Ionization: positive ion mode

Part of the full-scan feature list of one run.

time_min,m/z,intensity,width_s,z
14.53,574.522,2.3e1,3,-
14.53,644.595,2.1e1,4,-
14.53,143.011,2.0e1,5,-
14.53,440.406,1.9e1,5,-
14.54,186.981,8.9e1,5,-
14.54,145.955,2.8e1,7,-
14.54,570.618,1.8e1,4,-
14.54,159.966,8.1e0,5,-
14.54,506.460,4.9e1,4,-
14.54,158.969,2.8e1,5,-
14.55,600.521,1.3e1,5,-
14.55,514.582,9.1e0,5,-
14.55,575.383,7.1e0,4,-
14.57,634.615,2.6e1,4,-
14.58,112.521,4.8e1,10,-
14.58,144.977,1.7e1,4,-
14.61,660.643,3.1e1,4,-
14.61,413.279,2.1e1,10,-
14.62,564.553,3.8e1,6,-
14.62,313.915,2.2e1,4,-
14.63,140.998,5.9e1,11,-
14.63,492.463,5.2e1,5,-
14.64,482.466,4.3e1,4,-
14.65,224.994,2.5e1,3,-
14.65,485.533,1.2e1,4,-
14.65,101.071,5.0e1,15,-
14.65,636.648,2.6e1,5,-
14.66,480.452,4.6e1,6,-
14.66,544.503,2.3e1,6,-
14.66,572.511,2.2e1,5,-
14.67,141.975,6.7e1,6,-
14.68,580.564,3.7e1,4,-
14.68,566.607,2.9e1,5,-
14.69,560.555,2.4e1,3,-
14.69,535.455,1.2e1,5,-
14.70,602.545,3.0e1,4,-
14.70,648.645,2.6e1,3,-
14.70,638.291,1.5e1,3,-
14.70,443.319,1.7e1,3,-
14.71,113.016,4.4e1,9,-
14.71,780.534,2.1e1,4,-
14.73,399.299,1.4e1,5,-
14.74,554.568,4.3e1,11,-
14.74,498.483,2.6e1,8,-
14.75,100.018,1.7e1,4,-
14.75,545.501,1.6e1,6,-
14.75,146.982,1.6e1,6,-
14.76,506.474,5.9e1,7,-
14.76,496.497,5.5e1,4,-
14.76,649.639,1.8e1,4,-
14.76,483.454,1.6e1,6,-
14.76,537.534,2.0e1,4,-
14.77,520.502,6.3e1,6,-
14.77,532.486,4.5e1,5,-
14.77,666.588,1.0e1,3,-
14.77,689.648,9.7e0,4,-
14.78,139.992,7.3e1,6,-
14.78,592.567,5.2e1,4,-
14.78,513.511,1.5e1,5,-
14.80,484.455,3.0e1,4,-
14.81,524.503,5.5e1,5,-
14.81,731.399,3.0e1,5,-
14.81,624.628,3.7e1,7,-
14.82,504.450,4.1e1,3,-
14.83,110.019,5.9e1,7,-
14.83,632.607,4.0e1,8,-
14.83,664.666,3.2e1,8,-
14.84,241.886,4.2e1,4,-
14.84,539.543,3.1e1,5,-
14.84,600.539,2.7e1,3,-
14.85,594.598,7.1e1,7,-
14.86,648.656,4.7e1,5,1
14.86,455.416,1.2e1,3,-
14.87,480.451,6.0e1,7,-
14.87,535.482,3.3e1,5,-
14.87,113.518,1.4e1,8,-
14.88,536.519,7.5e1,4,-
14.89,572.493,2.9e1,5,-
14.90,101.014,1.6e1,6,-
14.90,667.651,1.3e1,5,-
14.92,610.607,4.5e1,4,-
14.92,481.446,2.1e1,6,-
14.92,506.450,5.7e1,3,-
14.92,113.014,5.4e1,9,-
14.92,284.914,5.3e1,5,-
14.92,511.489,2.9e1,3,-
14.93,243.888,6.0e1,5,-
14.93,492.450,4.6e1,8,-
14.94,524.524,7.3e1,5,-
14.94,525.513,2.7e1,3,-
14.95,526.567,3.6e1,4,-
14.96,664.681,2.8e1,5,-
14.97,663.655,2.3e1,3,-
14.98,552.548,7.9e1,6,-
14.98,480.444,4.8e1,5,-
14.98,586.542,3.3e1,3,-
14.98,140.998,8.4e1,9,-
14.98,534.507,8.2e1,5,-
14.98,604.588,5.2e1,4,-
14.98,114.019,3.0e1,3,-
